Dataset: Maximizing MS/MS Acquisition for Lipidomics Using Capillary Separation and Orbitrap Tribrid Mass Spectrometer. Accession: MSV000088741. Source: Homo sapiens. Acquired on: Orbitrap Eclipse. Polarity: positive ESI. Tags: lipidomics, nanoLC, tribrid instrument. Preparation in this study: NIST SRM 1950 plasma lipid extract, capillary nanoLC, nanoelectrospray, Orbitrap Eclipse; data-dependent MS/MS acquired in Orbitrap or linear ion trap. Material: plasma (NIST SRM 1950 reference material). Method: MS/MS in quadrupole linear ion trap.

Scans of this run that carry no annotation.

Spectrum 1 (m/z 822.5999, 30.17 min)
184.0280	100
763.6430	46
639.6920	35
86.0971	10
146.9600	8
617.6810	7
85.0801	2
638.6481	2
184.9350	2
125.0240	2
71.0101	2
104.0900	1

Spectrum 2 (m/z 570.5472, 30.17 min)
551.6061	100
313.3000	27
405.0800	26
487.2370	18
323.1410	17
95.0390	15
239.1340	14
81.0390	11
82.9840	10
369.2570	10
97.1040	9
407.1920	9
225.1680	9
339.0320	9
489.2451	9
71.0680	8
109.1141	7
123.0751	7
68.9870	6
421.0491	5
121.1330	5
67.0490	4
336.8831	4
513.1641	4
271.2760	3
254.8610	3
551.1620	3
312.2870	3
368.2320	3
253.1671	3
125.1510	3
513.5590	3
324.9660	3
99.0520	3
337.3581	2
135.1661	2

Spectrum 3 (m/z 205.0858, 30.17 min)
149.9680	100
177.9661	65
124.0210	55
164.0141	51
188.1220	48
87.9300	43
160.0581	40
148.9140	33
86.8880	31
191.0550	30
164.8710	29
121.1141	28
135.0411	27
58.9231	27
132.9231	25
95.9471	25
122.0770	24
146.1510	24
56.9180	22
108.0410	21
107.1291	21
120.0990	19
189.0401	18
122.9470	16
54.9510	16
161.9990	15
161.1760	14
68.9670	14
116.0871	12
67.9150	12
113.9931	11
153.0151	10
99.1000	10
43.9170	9
111.9031	9
100.8770	9

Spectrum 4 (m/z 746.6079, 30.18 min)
184.0950	100
185.1201	19
606.5300	6
623.4980	5
287.2330	4
146.9310	3
286.2881	2
601.6180	1

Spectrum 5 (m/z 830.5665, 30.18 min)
184.0630	100
647.5810	67
771.5801	31
146.8870	16
86.1220	13
625.5051	9
185.0600	8
646.4221	3
650.7350	3
186.0311	2
124.9670	2
570.5671	2
95.0241	2
80.9840	1
467.3960	1
489.0360	1
187.0620	1
83.1201	1
131.0200	1
547.4400	1

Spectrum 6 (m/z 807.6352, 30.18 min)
184.0621	100
624.6030	20
185.0090	12
748.6080	10
86.1040	7
147.0300	4
125.0301	2
602.5551	2
388.3230	1
623.5650	1
387.3600	1

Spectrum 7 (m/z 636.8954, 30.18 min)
339.3170	100
337.2680	80
601.5170	68
512.8930	35
470.8890	30
428.7510	29
485.8510	20
442.8760	20
581.2391	18
527.8481	16
356.6950	14
443.8690	13
384.8590	12
358.8090	12
498.8600	11
80.9850	10
496.9050	10
135.1210	9
554.9520	9
245.1800	8
386.9411	8
313.1610	8
95.0710	8
97.0770	8
511.9560	8
499.8780	8
620.8590	8
555.3981	8
469.6770	8
511.5880	7
619.6990	7
485.0471	7
525.1490	6
538.9660	6
470.1330	6
587.0580	6

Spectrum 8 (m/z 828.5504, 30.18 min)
184.0500	100
645.5541	25
185.0760	16
769.4650	9
186.0480	7
86.0051	6
648.7090	5
146.9630	5
666.6860	3
623.6041	2
125.0200	2
71.0350	1
623.2870	1
785.4680	1
646.2051	1
264.2251	1

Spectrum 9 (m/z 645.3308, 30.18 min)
627.3760	100
545.3000	87
159.1350	42
341.3260	40
287.2491	36
269.2791	32
338.9840	29
406.9680	28
203.0850	24
407.2900	20
80.9940	19
268.9700	15
405.1890	14
189.1030	14
361.1030	14
463.3061	13
323.1550	11
74.8760	11
72.9910	10
265.2501	9
133.1080	9
489.2500	9
325.0551	9
245.2360	8
259.1391	8
495.0540	8
67.0430	7
227.1270	7
84.9500	7
270.1450	6
90.9821	6
161.0831	6
264.2760	6
283.2321	6
583.1380	5
341.7010	5

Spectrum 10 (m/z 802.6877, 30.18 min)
184.1080	100
622.7321	26
185.0580	21
186.0560	7
640.6840	7
300.3530	5
282.2980	5
86.0940	4
604.6900	3
264.2331	3
318.2380	2
125.0440	2
759.6500	2
340.3560	2
619.4951	2
661.5700	1

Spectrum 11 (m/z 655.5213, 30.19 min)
543.3840	100
655.5220	62
599.5320	50
487.3750	12
582.1860	6
485.1581	3
638.2191	3
638.5800	2
94.8950	2
637.5731	2
544.0710	2
369.4481	2
577.7270	1
69.0521	1
371.2440	1
553.3240	1
196.8580	1
542.9141	1
84.0211	1
599.1151	1
447.8961	1
339.3400	1
602.0801	1
620.4360	1
401.4151	1
531.8290	1
489.7120	1
321.1880	1

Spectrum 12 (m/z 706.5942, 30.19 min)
184.0341	100
185.1001	11
314.2711	7
313.3460	6
315.2120	4
186.1400	4
86.0880	3
385.3740	2
393.3740	2
125.0431	1

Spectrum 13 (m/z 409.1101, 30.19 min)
229.0220	100
271.0620	72
391.3110	8
70.9120	6
57.0680	6
349.1640	5
211.0660	5
373.2681	5
96.9821	5
95.0291	5
353.0150	5
356.8220	4
284.8470	4
85.1140	4
134.9560	3
83.1080	3
177.1000	3
356.3071	3
100.9670	3
288.9860	3
273.0670	3
81.0900	3
149.1620	3
265.0840	3
122.8891	3
125.1311	3
160.9210	3
193.0851	3
173.0281	2
391.6701	2
78.9731	2
338.0740	2
225.0020	2
121.1540	2
54.8970	2
207.0600	2

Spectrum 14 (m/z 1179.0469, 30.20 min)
610.5870	100
591.4400	30
591.8220	29
665.4590	9
511.0720	8
822.5420	4
1116.8070	4
892.7960	4
458.5570	4
513.3940	4
85.8950	4
609.9041	3
585.0231	3
796.3730	3
569.6530	3
931.4760	3
365.9260	3
356.1420	3
732.4690	3
1109.3110	3
770.1210	3
499.0440	3
640.5130	2
838.8770	2
184.0200	2
754.2760	2
277.2780	2
490.5860	2
894.1030	2
1056.3790	2
603.2780	2
609.3710	2
298.8820	2
612.2240	1
623.6730	1

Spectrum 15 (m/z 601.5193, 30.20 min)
95.0580	100
81.0400	59
109.0380	47
263.2170	42
120.9341	42
69.0240	40
67.0850	40
83.0820	39
265.3140	39
135.1770	38
111.0290	25
97.0291	24
162.9890	21
85.0261	21
123.0450	20
93.1150	19
545.3591	19
247.1780	18
177.1691	16
411.7570	13
151.1030	13
78.9980	13
137.0751	12
107.0960	12
149.0870	11
319.3271	11
70.9711	10
133.0890	10
468.7730	10
426.4980	9
426.8330	9
313.2020	8
384.2090	8
527.6940	8
383.7010	8
221.2491	8

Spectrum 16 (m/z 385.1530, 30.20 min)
226.9610	100
225.0290	77
241.1130	55
331.1790	47
223.0500	45
73.0270	41
297.1720	40
358.9490	34
301.0560	34
149.0181	30
90.9910	28
238.9990	26
225.8420	24
228.9400	23
226.2100	22
167.0300	20
297.8981	18
220.9320	18
245.8250	17
99.0110	17
239.9390	17
281.0980	16
341.1740	15
56.9270	15
95.1130	14
75.0621	13
298.8490	12
150.9760	12
369.1460	10
217.8380	10
81.1021	9
370.1940	8
144.9770	8
70.9780	8
173.9490	8
221.8331	8

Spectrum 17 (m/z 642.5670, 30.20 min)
624.6970	100
73.9950	98
606.5320	27
302.2370	12
283.2650	11
71.0000	10
301.1770	10
282.2480	9
265.2151	9
264.2711	8
586.4091	8
607.2321	8
266.2630	8
337.3740	7
300.2820	7
82.9731	7
109.0011	6
551.5890	6
262.1960	6
284.3540	6
531.0370	5
342.3611	4
320.2580	4
338.0171	4
341.2101	4
339.2440	4
66.9390	4
184.1050	4
283.9860	4
607.6810	4
81.0120	4
149.0940	4
96.0730	4
474.4131	3
500.5150	3
99.1090	3

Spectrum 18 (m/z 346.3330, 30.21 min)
57.0050	100
123.1040	60
81.0180	57
121.1181	56
97.0080	52
83.0180	43
58.0160	38
301.1640	37
68.9950	37
95.1281	33
66.9770	33
329.1500	32
135.1450	31
273.3081	31
122.0890	28
85.1100	27
161.0061	27
74.0601	27
70.0120	25
54.9800	24
68.0940	23
137.1080	23
71.0230	21
101.0750	21
89.0950	21
75.0430	20
109.0101	20
255.2931	20
149.0691	20
73.0560	19
93.1310	19
55.9551	17
83.9240	17
136.1690	17
100.0990	16
88.1170	15

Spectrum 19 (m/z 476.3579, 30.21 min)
239.0270	100
299.0800	82
225.0531	80
295.1631	73
221.0730	63
369.1841	58
149.0161	50
381.2940	48
167.0410	46
281.0431	17
227.0571	15
73.0140	13
355.0040	13
91.0420	11
313.2640	8
117.0630	7
339.2800	6
223.0130	4
364.0980	4
265.2121	4
158.9810	4
368.6841	3
199.1521	3
297.1381	2
285.0840	2
242.8201	2
284.7150	2
95.0341	2
168.0221	1
441.1750	1
237.9380	1
57.0631	1
229.0310	1
295.6910	1
107.0110	1
81.0130	1

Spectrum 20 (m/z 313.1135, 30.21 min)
91.0281	100
148.9931	49
56.9601	15
71.0900	7
99.0730	3
81.0630	3
109.1210	2
257.2150	2
225.0300	2
69.0680	2
54.9711	2
97.0340	2
66.9650	1

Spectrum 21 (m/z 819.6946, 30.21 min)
184.0381	100
636.5410	12
185.0650	12
760.5630	8
146.9481	2
125.0190	2
614.5060	2
760.2081	2
186.0760	1
71.0580	1
337.0000	1
637.0640	1
802.5260	1
784.8620	1

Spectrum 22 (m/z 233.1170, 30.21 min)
56.9951	100
159.0020	40
163.0711	35
95.0700	35
173.0150	35
176.9930	32
191.1320	31
149.1910	30
68.9600	29
105.1000	28
121.1590	27
145.1370	24
54.9781	23
131.0311	23
93.0680	22
217.1911	22
108.9940	22
119.0770	20
215.2360	19
187.1380	18
106.9881	18
71.0951	16
135.1500	16
80.9291	16
214.8720	15
147.0851	15
99.1241	15
171.0470	14
178.0770	14
133.1300	14
204.9541	13
122.9920	12
101.0700	11
44.9950	9
189.0081	9
149.8440	8

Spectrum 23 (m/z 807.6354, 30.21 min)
184.0820	100
625.6050	15
749.5660	8
86.0751	6
146.9621	6
603.5931	5
185.0520	2
125.0280	2

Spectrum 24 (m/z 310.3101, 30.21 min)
101.0290	100
58.9790	80
97.1300	35
56.9970	33
265.1470	22
95.0881	20
69.0310	20
110.9980	19
71.0310	18
81.0650	18
59.9250	17
275.1660	15
123.0480	14
121.1480	14
55.0370	14
85.0551	10
87.9701	10
268.0611	10
87.0700	9
250.2900	9
293.2710	9
100.0441	8
140.9750	8
107.0390	8
225.1951	8
162.9770	8
113.9900	8
209.1530	8
233.0640	7
191.1380	7
292.0610	7
247.1830	6
222.0090	6
93.0940	6
128.1060	6
241.9431	5

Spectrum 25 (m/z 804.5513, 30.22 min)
184.0300	100
621.5060	96
745.5770	38
146.9630	18
86.0611	15
599.6100	10
185.0520	9
624.6600	8
551.3850	8
607.4391	7
186.0571	7
495.3270	6
313.3160	5
663.5330	3
761.5380	3
623.6300	3
622.4660	2
489.2480	2
385.3260	2
621.0291	2
642.7900	2
187.0870	2
81.1020	1
125.0171	1
262.2600	1
121.0660	1
301.2811	1
623.2760	1
95.0900	1
149.1490	1
264.1310	1
97.0360	1

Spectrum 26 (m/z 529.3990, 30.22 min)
184.0580	100
104.1021	72
511.4030	22
86.0681	5
346.1790	3
103.0391	2
473.3260	2
258.1901	2
59.9721	1
475.9611	1

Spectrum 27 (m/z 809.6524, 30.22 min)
184.0311	100
626.6021	18
185.0511	13
809.6550	11
750.6071	10
86.0871	6
146.9660	6
604.6110	3
625.5551	2
125.0281	2

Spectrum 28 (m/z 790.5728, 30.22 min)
184.0190	100
185.0820	26
186.0470	10
86.0470	4
731.5941	4
607.5060	2
124.9921	2
87.0710	1

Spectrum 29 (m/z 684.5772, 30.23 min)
649.5980	100
339.3611	41
184.0611	36
359.0551	34
577.4690	30
611.4510	28
239.2801	25
648.7600	20
298.9940	19
666.6750	19
429.1971	18
385.3900	18
354.9641	17
569.5601	16
109.0620	14
648.4250	12
95.0830	12
166.9830	12
667.4470	12
70.9930	11
555.4320	9
620.7540	9
311.3310	9
149.0761	8
313.1051	8
537.5570	8
425.3971	8
338.9760	8
183.1380	8
265.2731	8
68.9551	8
369.3710	8
630.7220	7
411.7160	7
91.0161	7
88.0531	7

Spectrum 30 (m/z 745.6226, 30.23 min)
184.0350	100
185.1060	18
604.5991	11
621.5941	7
86.0910	3
146.8411	2
124.9500	2
599.5181	1
540.9741	1
622.8850	1
605.2261	1
